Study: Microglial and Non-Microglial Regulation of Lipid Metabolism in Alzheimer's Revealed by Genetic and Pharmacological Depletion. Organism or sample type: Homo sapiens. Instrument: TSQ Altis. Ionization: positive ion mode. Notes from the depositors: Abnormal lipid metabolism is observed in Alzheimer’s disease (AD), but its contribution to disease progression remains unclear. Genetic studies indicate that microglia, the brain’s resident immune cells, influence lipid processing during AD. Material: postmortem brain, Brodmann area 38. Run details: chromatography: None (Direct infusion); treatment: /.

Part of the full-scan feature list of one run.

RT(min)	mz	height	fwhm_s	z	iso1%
0.27	294.1	1.6e6	3	-	-
0.27	489.3	1.5e6	3	-	-
0.27	530.3	1.2e6	6	-	-
0.27	408.2	9.5e5	3	-	-
0.27	529.3	9.1e5	4	-	-
0.28	418.3	1.2e6	3	-	-
0.28	450.3	1.1e6	4	-	-
0.28	480.3	9.3e5	3	-	-
0.28	573.1	3.0e5	5	-	-
0.28	492.7	1.3e5	4	-	-
0.29	576.3	1.7e6	6	-	-
0.29	443.2	1.3e6	3	1	31
0.29	577.3	1.1e6	4	-	-
0.29	504.3	1.0e6	3	-	-
0.29	292.1	6.4e5	4	-	-
0.29	590.6	6.2e5	6	-	-
0.29	586.8	5.7e5	12	-	-
0.29	434.3	4.0e5	4	-	-
0.31	326.2	1.2e6	3	-	-
0.31	576.6	8.9e5	8	-	-
0.31	435.2	8.2e5	5	-	-
0.31	562.1	4.4e5	5	-	-
0.32	423.2	1.7e6	3	-	-
0.32	512.3	9.8e5	3	-	-
0.32	511.3	8.8e5	7	-	-
0.32	494.3	6.6e5	7	-	-
0.32	276.1	6.0e5	9	-	-
0.32	550.7	2.9e5	15	-	-
0.33	471.3	8.2e5	4	-	-
0.35	309.1	3.2e6	3	-	-
0.35	399.3	1.7e6	6	-	-
0.35	532.3	1.7e6	3	-	-
0.35	455.2	1.4e6	3	-	-
0.35	491.2	9.2e5	3	-	-
0.35	454.3	9.0e5	3	-	-
0.35	418.3	8.5e5	6	-	-
0.35	352.2	7.6e5	6	-	-
0.35	308.1	7.0e5	6	-	-
0.35	346.1	5.9e5	6	-	-
0.35	440.3	5.9e5	4	-	-
0.36	466.2	1.3e6	3	-	-
0.36	441.3	1.2e6	4	-	-
0.36	554.4	1.2e6	3	-	-
0.36	465.3	9.9e5	3	-	-
0.36	490.3	8.5e5	3	-	-
0.36	555.4	8.5e5	3	-	-
0.36	568.4	6.7e5	15	-	-
0.36	578.9	3.0e5	5	-	-
0.36	456.6	6.4e4	5	-	-
0.37	433.2	9.7e5	6	-	-
0.37	500.3	9.6e5	3	-	-
0.37	458.2	8.6e5	3	-	-
0.37	412.2	6.9e5	4	-	-
0.39	295.1	3.3e6	5	-	-
0.39	450.3	1.3e6	3	-	-
0.39	451.2	1.2e6	3	-	-
0.39	542.3	1.0e6	7	-	-
0.39	408.2	9.5e5	2	-	-
0.39	514.2	9.2e5	3	-	-
0.39	368.2	8.7e5	3	-	-
0.39	543.2	8.4e5	4	-	-
0.39	428.3	8.4e5	3	-	-
0.39	288.1	8.3e5	3	-	-
0.39	401.2	8.1e5	7	-	-
0.39	584.0	3.7e5	16	-	-
0.40	407.2	1.6e6	4	-	-
0.40	356.2	1.2e6	7	-	-
0.40	272.1	1.2e6	5	-	-
0.40	312.2	9.5e5	5	-	-
0.40	477.3	8.0e5	5	-	-
0.40	582.6	7.2e5	5	-	-
0.40	579.7	4.1e5	6	-	-
0.41	373.1	1.5e6	3	-	-
0.41	476.2	1.3e6	3	-	-
0.41	430.3	1.2e6	6	-	-
0.41	502.3	1.0e6	5	-	-
0.41	372.2	1.0e6	6	-	-
0.41	578.3	9.1e5	6	-	-
0.43	293.1	4.0e6	5	-	-
0.43	423.3	1.9e6	3	1	33
0.43	448.3	1.1e6	4	-	-
0.43	499.3	9.3e5	3	-	-
0.43	248.1	8.7e5	4	-	-
0.43	529.3	8.1e5	5	-	-
0.43	480.2	7.5e5	3	-	-
0.43	528.3	7.1e5	5	-	-
0.43	569.1	7.0e5	9	-	-
0.44	588.3	1.1e6	3	-	-
0.44	452.3	1.1e6	3	-	-
0.44	354.1	8.6e5	3	-	-
0.44	500.2	7.2e5	3	-	-
0.44	426.3	6.9e5	4	-	-
0.44	489.3	5.9e5	3	-	-
0.44	542.6	2.6e5	6	-	-
0.44	541.9	2.2e5	6	-	-
0.45	434.3	1.5e6	3	-	-
0.45	384.2	8.1e5	4	-	-
0.45	515.3	7.5e5	5	-	-
0.45	456.3	4.9e5	6	-	-
0.45	559.6	4.8e5	5	-	-
0.47	291.1	2.6e6	3	1	26
0.47	441.3	1.7e6	3	1	47
0.47	469.3	1.5e6	3	1	39
0.47	545.4	1.4e6	5	-	-
0.47	507.3	1.2e6	3	-	-
0.47	378.2	9.7e5	5	-	-
0.47	506.3	7.9e5	3	-	-
0.48	436.2	4.6e6	3	-	-
0.48	437.2	4.3e6	3	1	23
0.48	435.3	3.3e6	3	-	-
0.48	576.3	1.2e6	3	-	-
0.48	592.4	1.1e6	4	-	-
0.48	336.2	1.0e6	3	-	-
0.48	449.2	9.8e5	8	-	-
0.48	224.1	8.7e5	4	-	-
0.48	566.5	7.4e5	4	-	-
0.49	249.1	6.2e6	3	-	-
0.49	248.1	1.8e6	3	-	-
0.49	556.4	1.1e6	3	-	-
0.49	362.2	1.1e6	6	-	-
0.49	490.2	9.0e5	3	-	-
0.49	473.2	8.9e5	5	-	-
0.49	316.1	6.0e5	3	-	-
0.51	377.2	2.9e6	5	-	-
0.51	325.1	2.0e6	3	-	-
0.51	324.1	1.2e6	3	-	-
0.51	236.1	1.1e6	4	-	-
0.51	290.1	1.0e6	3	-	-
0.51	513.3	8.2e5	3	-	-
0.51	475.2	8.2e5	4	-	-
0.51	460.4	7.2e5	3	-	-
0.52	380.3	1.8e6	3	-	-
0.52	457.3	1.8e6	3	1	39
0.52	417.2	1.2e6	3	-	-
0.52	276.1	1.0e6	3	-	-
0.52	416.3	8.3e5	5	-	-
0.52	208.0	6.3e5	4	-	-
0.53	310.1	1.3e6	3	-	-
0.53	345.1	1.3e6	4	-	-
0.53	466.2	1.2e6	3	-	-
0.53	423.2	9.9e5	5	-	-
0.53	465.3	9.7e5	3	-	-
0.53	571.4	9.4e5	6	-	-
0.53	434.3	8.3e5	3	-	-
0.55	297.1	3.1e6	5	1	26
0.55	375.1	1.8e6	3	-	-
0.55	232.1	1.3e6	3	-	-
0.55	501.3	1.2e6	3	-	-
0.55	422.2	1.2e6	3	-	-
0.55	578.4	1.1e6	4	-	-
0.55	344.2	7.7e5	3	-	-
0.55	358.2	5.8e5	6	-	-
0.55	374.2	3.8e5	4	-	-
0.56	445.2	1.3e6	3	-	-
0.56	389.2	1.1e6	3	-	-
0.56	491.2	1.1e6	6	1	38
0.56	202.0	1.1e6	3	-	-
0.56	388.2	1.0e6	3	-	-
0.56	490.3	1.0e6	5	-	-
0.56	519.3	9.9e5	3	-	-
0.56	410.2	7.5e5	3	-	-
0.56	452.3	6.7e5	3	-	-
0.56	342.1	5.8e5	3	-	-
0.56	444.3	4.9e5	4	-	-
0.56	411.2	4.7e5	5	-	-
0.57	291.1	3.1e6	2	1	25
0.57	488.3	1.4e6	3	-	-
0.57	425.3	1.3e6	3	-	-
0.57	542.3	1.2e6	3	-	-
0.57	252.1	1.0e6	6	-	-
0.57	442.2	1.0e6	3	-	-
0.57	220.1	9.6e5	5	-	-
0.57	489.3	7.7e5	3	-	-
0.57	308.1	4.8e5	3	-	-
0.59	293.1	2.7e6	4	-	-
0.59	439.2	1.6e6	3	-	-
0.59	525.3	1.5e6	3	-	-
0.59	471.3	1.4e6	3	-	-
0.59	272.2	1.1e6	4	-	-
0.59	238.1	1.1e6	3	-	-
0.59	398.2	9.5e5	5	-	-
0.59	418.3	7.2e5	4	-	-
0.60	367.1	3.3e6	6	-	-
0.60	395.2	2.0e6	4	-	-
0.60	300.1	1.8e6	3	-	-
0.60	457.3	1.7e6	3	1	42
0.60	572.4	1.1e6	3	-	-
0.60	438.3	1.1e6	3	-	-
0.60	533.3	8.0e5	4	-	-
0.60	334.2	7.5e5	3	-	-
0.60	476.3	4.8e5	3	-	-
0.60	575.9	2.8e5	6	-	-
0.61	575.3	1.7e6	3	-	-
0.61	315.1	1.6e6	3	-	-
0.61	419.2	1.4e6	5	1	35
0.61	450.3	1.1e6	3	-	-
0.61	474.3	9.2e5	3	-	-
0.61	534.3	7.7e5	7	-	-
0.61	577.8	3.6e5	7	-	-
0.63	296.0	1.6e6	4	-	-
0.63	435.2	1.3e6	3	1	38
0.63	423.2	1.1e6	3	-	-
0.63	294.1	1.0e6	3	-	-
0.63	484.3	6.4e5	4	-	-
0.63	462.2	5.5e5	4	-	-
0.64	430.3	1.2e6	3	-	-
0.64	374.2	6.7e5	5	-	-
0.65	443.3	1.6e6	3	-	-
0.65	380.2	1.4e6	5	-	-
0.65	587.4	1.3e6	5	-	-
0.65	402.2	1.2e6	4	-	-
0.65	359.1	1.1e6	9	-	-
0.65	232.1	1.0e6	6	-	-
0.65	444.2	8.7e5	3	-	-
0.65	586.5	8.4e5	4	-	-
0.65	590.7	8.3e5	10	-	-
0.65	248.1	8.2e5	3	-	-
0.65	504.3	7.7e5	7	-	-
0.65	592.6	5.9e5	13	-	-
0.67	339.1	3.4e6	3	-	-
0.67	425.3	1.6e6	4	-	-
0.67	541.3	1.4e6	3	-	-
0.67	502.3	1.2e6	6	-	-
0.67	458.3	9.9e5	3	-	-
0.67	542.4	9.1e5	3	-	-
0.67	368.2	8.6e5	3	-	-
0.67	308.1	7.8e5	3	-	-
0.67	580.7	3.0e5	5	-	-
0.68	464.3	1.8e6	3	1	49
0.68	400.2	1.3e6	3	-	-
0.68	401.2	1.1e6	4	-	-
0.68	528.4	1.0e6	3	-	-
0.68	508.3	8.0e5	6	-	-
0.68	593.7	7.1e5	6	-	-
0.68	378.2	6.4e5	4	-	-
0.68	498.3	5.5e5	3	-	-
0.69	413.2	1.5e6	3	-	-
0.69	481.2	1.2e6	4	-	-
0.69	553.3	1.2e6	3	-	-
0.69	423.2	1.1e6	5	1	36
0.69	411.2	1.1e6	3	-	-
0.69	294.1	1.0e6	3	-	-
0.69	410.2	1.0e6	3	-	-
0.69	506.2	1.0e6	3	-	-
0.69	344.1	8.3e5	3	-	-
0.69	412.2	7.6e5	3	-	-
0.69	482.3	6.5e5	6	-	-
0.71	407.2	2.2e6	4	-	-
0.71	295.1	1.9e6	5	-	-
0.71	278.1	1.7e6	3	-	-
0.71	354.2	1.1e6	3	-	-
0.71	505.3	1.0e6	3	-	-
0.71	438.2	1.0e6	6	-	-
0.71	452.3	9.9e5	3	-	-
0.71	531.3	9.6e5	6	-	-
0.71	594.5	9.6e5	4	-	-
0.71	596.5	6.6e5	6	-	-
0.71	334.2	6.4e5	3	-	-
0.71	454.2	3.8e5	6	-	-
0.72	439.2	1.6e6	5	-	-
0.72	565.4	1.3e6	6	-	-
0.72	406.3	1.1e6	2	-	-
0.72	566.4	9.8e5	6	-	-
0.72	515.3	9.1e5	3	-	-
0.72	472.3	8.6e5	5	-	-
0.72	330.2	8.4e5	6	-	-
0.72	514.5	2.9e5	6	-	-
0.73	414.3	1.3e6	4	-	-
0.73	486.2	1.2e6	3	-	-
0.73	518.3	1.2e6	7	-	-
0.73	517.3	1.1e6	5	-	-
0.73	596.3	9.5e5	6	-	-
0.73	487.3	9.1e5	11	-	-
0.73	224.0	7.2e5	3	-	-
0.73	460.3	6.6e5	6	-	-
0.73	489.3	3.8e5	6	-	-
0.75	532.3	1.6e6	6	-	-
0.75	469.3	1.6e6	3	-	-
0.75	292.1	9.9e5	3	-	-
0.75	485.3	9.3e5	5	-	-
0.75	408.2	7.3e5	5	-	-
0.75	316.2	5.0e5	3	-	-
0.76	399.2	2.1e6	3	-	-
0.76	383.2	1.3e6	3	-	-
0.76	509.3	1.3e6	3	-	-
0.76	341.1	1.3e6	7	-	-
0.76	202.1	1.1e6	3	-	-
0.76	320.1	1.0e6	4	-	-
0.76	258.1	9.9e5	6	-	-
0.76	478.3	9.6e5	3	-	-
0.76	418.2	8.7e5	3	-	-
0.76	462.2	4.8e5	6	-	-
0.78	543.2	9.6e5	6	-	-
0.78	442.3	9.0e5	3	-	-
0.78	484.3	7.7e5	3	-	-
0.79	457.3	1.9e6	3	-	-
0.79	361.1	1.9e6	3	-	-
0.79	392.2	1.1e6	3	-	-
0.79	557.4	1.0e6	3	-	-
0.79	326.2	9.4e5	6	-	-
0.79	555.3	9.2e5	3	-	-
0.79	556.5	6.4e5	4	-	-
0.79	560.7	3.2e5	6	-	-
0.80	302.1	2.1e6	3	-	-
0.80	411.2	1.4e6	3	-	-
0.80	494.3	8.6e5	4	-	-
0.80	360.2	7.0e5	6	-	-
0.80	444.3	6.5e5	4	-	-
0.80	468.3	6.2e5	6	-	-
0.82	582.3	1.4e6	4	-	-
0.82	384.2	1.1e6	3	-	-
0.82	422.2	9.6e5	5	-	-
0.82	292.1	9.1e5	2	-	-
0.82	314.2	7.9e5	3	-	-
0.82	562.4	6.8e5	6	-	-
0.82	470.2	4.3e5	4	-	-
0.83	426.3	2.9e6	3	-	-
0.83	427.2	2.8e6	3	1	31
0.83	425.3	1.8e6	5	-	-
0.83	391.2	1.6e6	5	-	-
0.83	476.3	9.2e5	5	-	-
0.83	374.1	6.4e5	3	-	-
0.83	584.9	2.9e5	7	-	-
0.84	538.3	1.6e6	3	-	-
0.84	504.3	1.2e6	3	-	-
0.84	443.2	1.0e6	3	-	-
0.84	418.2	9.3e5	3	-	-
0.84	442.2	8.9e5	3	-	-
0.84	455.3	7.2e5	7	-	-
0.84	398.2	6.8e5	3	-	-
0.84	276.1	4.5e5	5	-	-
0.86	309.1	3.1e6	3	-	-
0.86	451.2	1.3e6	3	1	38
0.86	308.2	1.0e6	3	-	-
0.86	462.2	3.8e5	6	-	-
0.87	323.1	2.6e6	6	-	-
0.87	424.3	9.7e5	3	-	-
0.87	390.2	7.1e5	3	-	-
0.87	475.2	7.0e5	3	-	-
0.87	592.9	5.9e5	9	-	-
0.88	312.2	1.4e6	3	-	-
0.88	458.2	1.1e6	3	-	-
0.88	414.2	8.8e5	3	-	-
0.88	248.1	8.7e5	3	-	-
0.88	477.3	8.4e5	3	-	-
0.88	344.2	8.2e5	3	-	-
0.88	476.5	1.4e5	8	-	-
0.90	339.1	6.6e6	3	1	15
0.90	422.2	1.5e6	3	-	-
0.90	545.4	1.5e6	10	-	-
0.90	456.2	8.0e5	3	-	-
0.90	572.7	3.2e5	9	-	-
0.91	426.2	1.4e6	3	-	-
0.91	330.2	1.0e6	3	-	-
0.91	457.3	9.9e5	5	-	-
0.91	535.4	6.7e5	9	-	-
0.92	432.3	1.4e6	3	-	-
0.92	534.3	1.0e6	3	-	-
0.92	396.2	8.0e5	6	-	-
0.92	431.2	7.8e5	3	-	-
0.94	423.2	2.2e6	4	-	-
0.94	466.3	8.5e5	3	-	-
0.94	520.2	7.6e5	6	-	-
0.95	279.1	1.2e7	3	-	-
0.95	325.1	2.3e6	3	-	-
0.95	473.3	1.3e6	4	1	29
0.95	504.3	1.0e6	4	-	-
0.95	374.2	7.3e5	3	-	-
0.96	472.3	1.1e6	3	-	-
0.96	356.2	1.1e6	9	-	-
0.96	573.5	1.0e6	6	-	-
0.96	408.2	5.8e5	4	-	-
0.98	470.3	8.3e5	3	-	-
0.98	471.3	8.2e5	3	-	-
